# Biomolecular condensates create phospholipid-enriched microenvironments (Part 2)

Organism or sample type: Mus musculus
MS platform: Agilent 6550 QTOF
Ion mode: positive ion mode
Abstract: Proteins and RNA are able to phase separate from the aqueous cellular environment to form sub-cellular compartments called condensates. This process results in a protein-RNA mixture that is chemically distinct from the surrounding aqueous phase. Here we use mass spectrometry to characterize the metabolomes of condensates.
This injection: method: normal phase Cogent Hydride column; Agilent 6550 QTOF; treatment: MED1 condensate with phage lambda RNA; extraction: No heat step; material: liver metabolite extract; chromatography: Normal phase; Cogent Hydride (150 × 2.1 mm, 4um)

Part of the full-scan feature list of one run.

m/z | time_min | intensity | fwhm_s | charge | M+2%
338.3 | 11.51 | 3.0e4 | 6 | - | -
366.2 | 11.53 | 3.1e4 | 6 | - | -
224.1 | 11.53 | 2.7e4 | 17 | - | -
196.1 | 11.54 | 3.2e4 | 11 | - | -
254.2 | 11.54 | 2.3e4 | 6 | - | -
307.6 | 11.54 | 2.3e4 | 6 | - | -
153.1 | 11.54 | 1.6e4 | 7 | - | -
166.1 | 11.56 | 3.2e4 | 6 | - | -
224.2 | 11.56 | 2.0e4 | 8 | - | -
202.1 | 11.58 | 2.8e4 | 4 | - | -
232.1 | 11.58 | 2.6e4 | 5 | - | -
169.1 | 11.59 | 2.0e4 | 6 | - | -
155.1 | 11.59 | 1.8e4 | 5 | - | -
210.2 | 11.61 | 2.8e4 | 13 | - | -
73.1 | 11.61 | 2.4e4 | 4 | - | -
260.2 | 11.63 | 2.8e4 | 5 | - | -
720.1 | 11.63 | 2.7e4 | 6 | - | -
192.2 | 11.64 | 2.3e4 | 4 | - | -
508.2 | 11.64 | 2.2e4 | 4 | - | -
129.1 | 11.64 | 2.0e4 | 5 | - | -
235.2 | 11.71 | 2.4e4 | 8 | - | -
357.2 | 11.74 | 1.9e4 | 16 | - | -
257.9 | 11.76 | 2.0e4 | 4 | - | -
739.2 | 11.78 | 2.5e4 | 8 | - | -
681.2 | 11.78 | 1.9e4 | 10 | - | -
350.2 | 11.78 | 1.8e4 | 11 | - | -
433.2 | 11.78 | 1.6e4 | 6 | - | -
188.1 | 11.79 | 1.9e4 | 7 | - | -
155.2 | 11.81 | 2.1e4 | 4 | - | -
274.2 | 11.82 | 1.5e4 | 6 | - | -
202.2 | 11.84 | 2.1e4 | 4 | - | -
317.1 | 11.86 | 1.8e4 | 93 | - | -
150.1 | 11.87 | 2.6e4 | 5 | - | -
905.1 | 11.89 | 1.5e4 | 4 | - | -
168.1 | 11.91 | 3.2e4 | 7 | - | -
309.0 | 11.91 | 3.1e4 | 96 | - | -
203.1 | 11.91 | 1.2e4 | 4 | - | -
473.3 | 11.92 | 2.2e4 | 71 | - | -
609.1 | 11.92 | 1.3e4 | 14 | - | -
368.1 | 11.94 | 2.2e4 | 52 | - | -
921.2 | 11.96 | 3.1e4 | 35 | - | -
915.2 | 11.99 | 2.6e4 | 43 | - | -
247.1 | 11.99 | 1.6e4 | 15 | - | -
695.4 | 12.01 | 2.6e4 | 102 | - | -
216.2 | 12.02 | 3.1e4 | 10 | - | -
60.0 | 12.11 | 1.5e4 | 34 | - | -
165.1 | 12.17 | 1.7e4 | 6 | - | -
304.2 | 12.30 | 2.5e4 | 7 | - | -
901.2 | 12.39 | 2.7e4 | 39 | - | -
222.1 | 12.54 | 1.7e4 | 31 | - | -
785.2 | 12.55 | 1.8e4 | 8 | - | -
102.1 | 12.57 | 3.5e4 | 10 | - | -
60.0 | 12.57 | 1.6e4 | 13 | - | -
235.1 | 12.59 | 1.9e4 | 5 | - | -
124.1 | 12.63 | 1.6e4 | 9 | - | -
915.2 | 12.82 | 1.8e4 | 36 | - | -
901.2 | 13.13 | 2.9e4 | 92 | - | -
321.1 | 13.33 | 2.9e4 | 314 | - | -
372.1 | 13.46 | 1.8e4 | 10 | - | -
329.1 | 13.60 | 2.8e4 | 78 | - | -
159.1 | 13.84 | 2.1e4 | 6 | - | -
100.1 | 13.96 | 2.8e4 | 8 | - | -
233.1 | 14.07 | 3.0e4 | 189 | - | -
262.2 | 14.11 | 3.1e4 | 5 | - | -
372.1 | 14.21 | 2.6e4 | 60 | - | -
159.1 | 14.27 | 2.2e4 | 14 | - | -
177.1 | 14.69 | 2.3e4 | 10 | - | -
233.1 | 15.28 | 2.5e4 | 25 | - | -
233.1 | 15.71 | 2.4e4 | 8 | - | -
119.1 | 16.47 | 3.0e4 | 13 | - | -
161.1 | 17.50 | 2.3e4 | 9 | - | -
187.1 | 18.66 | 2.2e4 | 74 | - | -
249.1 | 18.76 | 1.7e4 | 104 | - | -
236.1 | 18.84 | 1.3e4 | 44 | - | -
629.2 | 19.07 | 1.8e4 | 60 | - | -
318.1 | 19.10 | 1.8e4 | 62 | - | -
331.1 | 19.22 | 2.6e4 | 83 | - | -
922.0 | 19.23 | 1.2e4 | 42 | - | -
695.4 | 19.25 | 1.1e4 | 21 | - | -
64.0 | 19.27 | 2.0e4 | 62 | - | -
359.0 | 19.27 | 1.2e4 | 20 | - | -
105.0 | 19.29 | 1.5e4 | 38 | - | -
393.1 | 19.32 | 1.0e4 | 15 | - | -
393.1 | 19.42 | 1.0e4 | 5 | - | -
368.1 | 19.83 | 1.4e4 | 9 | - | -
222.1 | 19.98 | 1.4e4 | 71 | - | -
318.9 | 20.06 | 1.6e4 | 69 | - | -
317.1 | 21.65 | 3.2e4 | 6 | - | -
317.1 | 21.70 | 2.8e4 | 7 | - | -
129.1 | 22.06 | 1.3e4 | 103 | - | -
310.1 | 22.25 | 1.0e4 | 24 | - | -
296.1 | 22.28 | 1.7e4 | 6 | - | -
60.1 | 22.36 | 1.0e4 | 53 | - | -
296.0 | 22.41 | 1.6e4 | 135 | - | -
249.1 | 22.59 | 1.7e4 | 108 | - | -
296.1 | 22.61 | 1.5e4 | 30 | - | -
306.1 | 22.61 | 1.0e4 | 37 | - | -
119.1 | 22.69 | 1.5e4 | 168 | - | -
121.1 | 22.74 | 7.9e3 | 23 | - | -
279.0 | 22.79 | 8.2e3 | 24 | - | -
622.9 | 22.82 | 5.8e3 | 13 | - | -
310.1 | 22.86 | 9.4e3 | 21 | - | -
318.9 | 22.88 | 3.4e4 | 270 | 1 | -
333.0 | 22.88 | 9.6e3 | 47 | - | -
514.9 | 22.89 | 1.4e4 | 147 | - | -
384.0 | 22.91 | 5.7e3 | 5 | - | -
538.9 | 22.94 | 5.9e3 | 11 | - | -
342.2 | 22.94 | 5.2e3 | 7 | - | -
317.9 | 22.96 | 8.8e3 | 41 | - | -
310.1 | 22.97 | 9.8e3 | 9 | - | -
261.1 | 22.97 | 5.8e3 | 9 | - | -
177.1 | 22.99 | 3.6e4 | 120 | - | -
339.0 | 22.99 | 8.2e3 | 25 | - | -
143.1 | 22.99 | 8.1e3 | 11 | - | -
362.9 | 22.99 | 7.2e3 | 26 | - | -
527.0 | 22.99 | 5.3e3 | 13 | - | -
163.1 | 23.01 | 8.0e3 | 33 | - | -
618.9 | 23.01 | 7.1e3 | 23 | - | -
360.0 | 23.01 | 6.5e3 | 18 | - | -
721.9 | 23.01 | 5.4e3 | 13 | - | -
241.0 | 23.02 | 8.7e3 | 35 | - | -
184.1 | 23.09 | 1.5e4 | 163 | - | -
616.9 | 23.11 | 1.1e4 | 86 | - | -
275.0 | 23.12 | 8.9e3 | 48 | - | -
437.0 | 23.12 | 7.4e3 | 26 | - | -
392.0 | 23.19 | 1.2e4 | 93 | - | -
417.0 | 23.21 | 6.8e3 | 28 | - | -
518.9 | 23.22 | 1.1e4 | 58 | - | -
512.9 | 23.24 | 2.0e4 | 201 | - | -
418.0 | 23.25 | 1.5e4 | 152 | - | -
515.9 | 23.25 | 9.5e3 | 46 | - | -
539.9 | 23.25 | 9.2e3 | 44 | - | -
173.1 | 23.25 | 8.3e3 | 37 | - | -
249.1 | 23.30 | 2.7e4 | 34 | - | -
383.3 | 23.30 | 1.2e4 | 112 | - | -
146.1 | 23.30 | 8.4e3 | 27 | - | -
450.0 | 23.32 | 8.8e3 | 40 | - | -
461.4 | 23.32 | 8.7e3 | 37 | - | -
261.1 | 23.35 | 8.3e3 | 16 | - | -
317.1 | 23.40 | 1.0e4 | 46 | - | -
342.0 | 23.52 | 1.8e4 | 135 | - | -
249.1 | 23.57 | 2.8e4 | 16 | - | -
327.0 | 23.57 | 2.1e4 | 150 | - | -
289.0 | 23.57 | 1.5e4 | 127 | - | -
330.1 | 23.59 | 3.1e4 | 50 | - | -
436.0 | 23.59 | 2.4e4 | 239 | - | -
250.0 | 23.64 | 3.0e4 | 135 | - | -
617.9 | 23.64 | 1.6e4 | 181 | - | -
249.1 | 23.72 | 2.8e4 | 119 | - | -
222.1 | 23.72 | 1.9e4 | 295 | - | -
357.0 | 23.73 | 2.3e4 | 223 | - | -
215.0 | 23.73 | 1.6e4 | 118 | - | -
528.0 | 23.75 | 1.1e4 | 81 | - | -
372.0 | 23.78 | 1.7e4 | 147 | - | -
236.1 | 23.82 | 3.3e4 | 151 | - | -
303.0 | 23.82 | 1.2e4 | 79 | - | -
330.1 | 23.83 | 3.1e4 | 11 | - | -
306.1 | 23.83 | 1.5e4 | 127 | - | -
310.1 | 23.90 | 2.1e4 | 178 | - | -
435.0 | 23.90 | 1.2e4 | 123 | - | -
330.1 | 23.98 | 3.2e4 | 8 | - | -
229.0 | 24.02 | 1.1e4 | 94 | - | -
280.0 | 24.03 | 2.5e4 | 204 | - | -
217.1 | 24.03 | 1.1e4 | 91 | - | -
340.0 | 24.10 | 1.6e4 | 162 | - | -
367.2 | 24.10 | 1.6e4 | 133 | - | -
262.0 | 24.23 | 1.5e4 | 124 | - | -
383.3 | 24.28 | 1.0e4 | 6 | - | -
317.1 | 24.43 | 1.2e4 | 10 | - | -
279.0 | 24.69 | 1.4e4 | 127 | - | -
296.1 | 25.21 | 2.3e4 | 121 | - | -
111.1 | 25.32 | 2.1e4 | 176 | - | -
247.1 | 25.36 | 2.6e4 | 142 | - | -
367.2 | 25.57 | 1.2e4 | 46 | - | -
317.1 | 25.60 | 3.2e4 | 46 | - | -
177.1 | 25.85 | 1.1e4 | 9 | - | -
189.1 | 26.03 | 8.7e3 | 4 | - | -
331.1 | 26.17 | 1.2e4 | 27 | - | -
189.1 | 26.20 | 8.2e3 | 22 | - | -
163.1 | 26.35 | 1.0e4 | 28 | - | -
121.0 | 26.35 | 8.3e3 | 14 | - | -
227.2 | 26.35 | 6.0e3 | 9 | - | -
638.1 | 26.36 | 6.4e3 | 8 | - | -
337.1 | 26.41 | 1.2e4 | 17 | - | -
64.0 | 26.41 | 3.5e3 | 6 | - | -
462.1 | 26.43 | 2.1e4 | 7 | 1 | -
629.2 | 26.43 | 1.3e4 | 10 | - | -
651.1 | 26.43 | 3.5e3 | 4 | - | -
421.3 | 26.43 | 3.4e3 | 4 | - | -
345.1 | 26.45 | 3.2e4 | 4 | - | -
149.1 | 26.45 | 1.3e4 | 6 | - | -
433.2 | 26.45 | 8.7e3 | 7 | - | -
155.1 | 26.45 | 2.8e3 | 4 | - | -
462.4 | 26.45 | 2.6e3 | 5 | - | -
184.1 | 26.46 | 2.3e4 | 6 | - | -
645.1 | 26.46 | 1.6e4 | 6 | - | -
147.1 | 26.46 | 8.9e3 | 6 | - | -
667.1 | 26.46 | 7.2e3 | 4 | - | -
153.1 | 26.46 | 6.6e3 | 6 | - | -
411.0 | 26.46 | 3.8e3 | 9 | - | -
384.2 | 26.46 | 3.4e3 | 10 | - | -
285.2 | 26.46 | 2.9e3 | 12 | - | -
375.0 | 26.48 | 4.0e3 | 4 | - | -
355.0 | 26.48 | 2.4e3 | 4 | - | -
661.1 | 26.50 | 1.6e4 | 5 | - | -
208.0 | 26.50 | 5.0e3 | 8 | - | -
354.0 | 26.50 | 3.8e3 | 4 | - | -
236.1 | 26.51 | 1.9e4 | 7 | - | -
149.1 | 26.51 | 1.3e4 | 4 | - | -
212.2 | 26.51 | 1.3e4 | 6 | - | -
226.2 | 26.51 | 1.3e4 | 9 | - | -
391.0 | 26.51 | 1.1e4 | 6 | - | -
143.1 | 26.53 | 2.4e4 | 10 | 1 | -
255.2 | 26.53 | 1.4e4 | 9 | 1 | -
130.1 | 26.53 | 1.2e4 | 6 | - | -
97.1 | 26.53 | 9.5e3 | 4 | - | -
122.1 | 26.53 | 8.2e3 | 8 | - | -
124.1 | 26.53 | 7.9e3 | 5 | - | -
428.9 | 26.53 | 5.8e3 | 11 | - | -
287.2 | 26.53 | 5.1e3 | 17 | - | -
923.0 | 26.53 | 4.5e3 | 10 | - | -
834.9 | 26.53 | 4.0e3 | 9 | - | -
141.1 | 26.53 | 2.9e3 | 6 | - | -
156.1 | 26.55 | 3.1e4 | 6 | - | -
102.1 | 26.55 | 2.5e4 | 4 | - | -
129.1 | 26.55 | 2.1e4 | 14 | - | -
242.3 | 26.55 | 2.0e4 | 6 | - | -
218.9 | 26.55 | 1.8e4 | 5 | 1 | -
130.1 | 26.55 | 1.6e4 | 8 | 1 | -
206.1 | 26.55 | 1.4e4 | 4 | - | -
484.9 | 26.55 | 1.2e4 | 4 | - | -
194.1 | 26.55 | 9.6e3 | 6 | - | -
185.1 | 26.55 | 7.9e3 | 5 | - | -
150.1 | 26.55 | 7.6e3 | 4 | - | -
414.9 | 26.55 | 6.9e3 | 6 | - | -
123.0 | 26.55 | 6.9e3 | 5 | - | -
116.1 | 26.55 | 6.0e3 | 13 | - | -
102.1 | 26.55 | 5.5e3 | 10 | - | -
99.1 | 26.55 | 5.2e3 | 13 | - | -
133.1 | 26.55 | 4.8e3 | 8 | - | -
564.9 | 26.55 | 4.1e3 | 4 | - | -
466.9 | 26.55 | 3.9e3 | 7 | - | -
265.1 | 26.56 | 3.4e4 | 5 | - | -
430.9 | 26.56 | 3.2e4 | 4 | - | -
482.9 | 26.56 | 3.2e4 | 5 | - | -
88.1 | 26.56 | 2.4e4 | 3 | - | -
125.1 | 26.56 | 2.3e4 | 6 | - | -
580.9 | 26.56 | 2.3e4 | 4 | - | -
278.2 | 26.56 | 1.7e4 | 5 | - | -
128.1 | 26.56 | 1.7e4 | 6 | - | -
193.1 | 26.56 | 1.7e4 | 5 | - | -
678.8 | 26.56 | 1.7e4 | 4 | - | -
116.1 | 26.56 | 1.6e4 | 4 | - | -
192.1 | 26.56 | 1.5e4 | 5 | - | -
130.2 | 26.56 | 1.5e4 | 6 | 1 | -
776.8 | 26.56 | 1.4e4 | 3 | - | -
41.0 | 26.56 | 1.4e4 | 5 | - | -
383.0 | 26.56 | 1.3e4 | 6 | - | -
234.2 | 26.56 | 1.1e4 | 4 | - | -
222.2 | 26.56 | 1.1e4 | 4 | - | -
233.1 | 26.56 | 1.1e4 | 4 | - | -
138.0 | 26.56 | 1.1e4 | 5 | - | -
119.1 | 26.56 | 9.8e3 | 7 | - | -
136.1 | 26.56 | 9.1e3 | 5 | - | -
132.1 | 26.56 | 9.0e3 | 5 | - | -
101.1 | 26.56 | 8.9e3 | 6 | - | -
108.1 | 26.56 | 8.6e3 | 3 | - | -
94.1 | 26.56 | 7.7e3 | 5 | - | -
421.0 | 26.56 | 7.5e3 | 5 | - | -
214.2 | 26.56 | 6.8e3 | 4 | - | -
207.1 | 26.56 | 6.7e3 | 8 | - | -
220.1 | 26.56 | 6.4e3 | 5 | - | -
196.1 | 26.56 | 5.9e3 | 6 | - | -
169.1 | 26.56 | 5.7e3 | 6 | - | -
205.1 | 26.56 | 5.4e3 | 8 | - | -
181.1 | 26.56 | 5.4e3 | 4 | - | -
218.1 | 26.56 | 5.1e3 | 8 | - | -
421.9 | 26.56 | 5.1e3 | 12 | - | -
209.0 | 26.56 | 4.5e3 | 13 | - | -
164.1 | 26.56 | 4.5e3 | 4 | - | -
252.2 | 26.56 | 4.4e3 | 9 | - | -
189.2 | 26.56 | 4.2e3 | 7 | - | -
182.1 | 26.56 | 4.2e3 | 7 | - | -
248.2 | 26.56 | 4.2e3 | 4 | - | -
441.2 | 26.56 | 3.2e3 | 7 | - | -
142.1 | 26.56 | 3.1e3 | 7 | - | -
230.2 | 26.56 | 2.9e3 | 14 | - | -
240.2 | 26.56 | 2.5e3 | 10 | - | -
115.1 | 26.58 | 2.9e4 | 6 | - | -
110.1 | 26.58 | 2.4e4 | 5 | - | -
128.1 | 26.58 | 2.1e4 | 8 | - | -
116.1 | 26.58 | 1.9e4 | 5 | - | -
142.1 | 26.58 | 1.7e4 | 5 | - | -
246.2 | 26.58 | 1.4e4 | 8 | - | -
126.1 | 26.58 | 1.4e4 | 6 | - | -
109.1 | 26.58 | 1.2e4 | 8 | - | -
167.1 | 26.58 | 1.2e4 | 4 | - | -
850.9 | 26.58 | 1.2e4 | 7 | - | -
154.1 | 26.58 | 1.1e4 | 5 | - | -
161.1 | 26.58 | 1.1e4 | 3 | - | -
122.1 | 26.58 | 9.9e3 | 12 | - | -
168.1 | 26.58 | 8.1e3 | 6 | - | -
195.2 | 26.58 | 7.4e3 | 4 | - | -
95.1 | 26.58 | 6.7e3 | 4 | - | -
182.2 | 26.58 | 6.3e3 | 7 | - | -
87.1 | 26.58 | 6.0e3 | 5 | - | -
166.1 | 26.58 | 5.9e3 | 5 | - | -
114.1 | 26.58 | 5.6e3 | 4 | - | -
852.9 | 26.58 | 5.5e3 | 8 | - | -
164.1 | 26.58 | 5.1e3 | 4 | - | -
217.1 | 26.58 | 5.1e3 | 12 | - | -
196.2 | 26.58 | 4.8e3 | 5 | - | -
277.1 | 26.58 | 4.4e3 | 9 | - | -
292.2 | 26.58 | 3.9e3 | 5 | - | -
141.1 | 26.58 | 3.5e3 | 8 | - | -
205.2 | 26.58 | 3.3e3 | 9 | - | -
814.9 | 26.58 | 3.2e3 | 8 | - | -
165.1 | 26.58 | 2.9e3 | 6 | - | -
775.0 | 26.60 | 1.3e4 | 12 | - | -
85.1 | 26.60 | 1.2e4 | 7 | - | -
384.0 | 26.60 | 1.1e4 | 18 | - | -
189.2 | 26.60 | 9.1e3 | 4 | - | -
164.1 | 26.60 | 7.0e3 | 5 | - | -
812.9 | 26.60 | 6.5e3 | 11 | - | -
203.2 | 26.60 | 6.0e3 | 7 | - | -
777.0 | 26.60 | 5.8e3 | 8 | - | -
320.2 | 26.60 | 5.4e3 | 7 | - | -
84.1 | 26.60 | 5.1e3 | 12 | - | -
98.1 | 26.60 | 3.6e3 | 5 | - | -
144.1 | 26.60 | 3.5e3 | 5 | - | -
219.2 | 26.60 | 2.5e3 | 5 | - | -
100.1 | 26.61 | 1.2e4 | 12 | - | -
133.1 | 26.61 | 6.7e3 | 8 | - | -
315.2 | 26.61 | 4.6e3 | 6 | - | -
297.2 | 26.61 | 3.4e3 | 5 | - | -
299.2 | 26.61 | 3.4e3 | 6 | - | -
341.3 | 26.61 | 3.4e3 | 6 | - | -
193.2 | 26.61 | 3.1e3 | 4 | - | -
191.2 | 26.61 | 3.1e3 | 5 | - | -
397.3 | 26.61 | 2.5e3 | 5 | - | -
761.0 | 26.61 | 2.4e3 | 4 | - | -
288.2 | 26.61 | 2.4e3 | 7 | - | -
383.3 | 26.63 | 1.6e4 | 16 | 1 | 19
737.0 | 26.63 | 1.5e4 | 9 | 1 | -
721.0 | 26.63 | 7.1e3 | 8 | - | -
759.0 | 26.63 | 7.0e3 | 13 | - | -
190.1 | 26.63 | 2.8e3 | 4 | - | -
796.9 | 26.63 | 2.8e3 | 4 | - | -
383.3 | 26.63 | 2.8e3 | 6 | - | -
245.1 | 26.63 | 2.7e3 | 6 | - | -
369.3 | 26.63 | 2.2e3 | 4 | - | -
461.4 | 26.65 | 1.1e4 | 31 | 1 | -
139.1 | 26.65 | 6.1e3 | 4 | - | -
739.0 | 26.65 | 4.6e3 | 12 | - | -
229.2 | 26.65 | 3.8e3 | 5 | - | -
401.2 | 26.65 | 3.1e3 | 5 | - | -
145.1 | 26.65 | 3.1e3 | 5 | - | -
217.1 | 26.65 | 2.9e3 | 6 | - | -
313.3 | 26.65 | 2.8e3 | 7 | - | -
175.1 | 26.65 | 2.3e3 | 10 | - | -
302.1 | 26.65 | 2.0e3 | 4 | - | -
124.1 | 26.66 | 1.3e4 | 5 | - | -
153.1 | 26.66 | 1.1e4 | 9 | - | -
259.1 | 26.66 | 9.1e3 | 8 | - | -
128.1 | 26.66 | 7.5e3 | 4 | - | -
192.1 | 26.66 | 7.4e3 | 13 | - | -
180.1 | 26.66 | 6.6e3 | 8 | - | -
130.2 | 26.66 | 5.6e3 | 4 | - | -
285.2 | 26.66 | 4.8e3 | 7 | - | -
231.1 | 26.66 | 4.3e3 | 6 | - | -
1067.1 | 26.66 | 4.1e3 | 6 | - | -
343.3 | 26.66 | 3.7e3 | 5 | - | -
89.1 | 26.66 | 3.5e3 | 9 | - | -
101.1 | 26.66 | 3.4e3 | 4 | - | -
341.3 | 26.66 | 2.5e3 | 5 | - | -
723.0 | 26.66 | 2.4e3 | 4 | - | -
327.3 | 26.66 | 2.1e3 | 4 | - | -
129.1 | 26.68 | 1.2e4 | 13 | - | -
1029.1 | 26.68 | 8.8e3 | 8 | - | -
103.1 | 26.68 | 6.3e3 | 11 | - | -
97.1 | 26.68 | 5.5e3 | 5 | - | -
329.2 | 26.68 | 5.1e3 | 5 | - | -
191.1 | 26.68 | 4.6e3 | 9 | - | -
371.3 | 26.68 | 4.4e3 | 7 | - | -
101.1 | 26.68 | 3.9e3 | 5 | - | -
357.3 | 26.68 | 3.6e3 | 8 | - | -
188.1 | 26.68 | 3.3e3 | 6 | - | -
235.1 | 26.68 | 3.3e3 | 7 | - | -
699.1 | 26.70 | 2.6e4 | 11 | 1 | 26
462.1 | 26.70 | 2.0e4 | 6 | - | -
247.1 | 26.70 | 1.5e4 | 10 | - | -
449.3 | 26.70 | 1.4e4 | 19 | 1 | -
369.2 | 26.70 | 5.5e3 | 9 | 1 | -
1013.1 | 26.70 | 4.7e3 | 7 | - | -
183.1 | 26.70 | 2.9e3 | 9 | - | -
350.2 | 26.71 | 2.7e4 | 7 | - | -
119.1 | 26.71 | 1.9e4 | 36 | - | -
683.1 | 26.71 | 1.3e4 | 13 | - | -
191.1 | 26.71 | 5.5e3 | 14 | - | -
421.3 | 26.71 | 4.4e3 | 8 | - | -
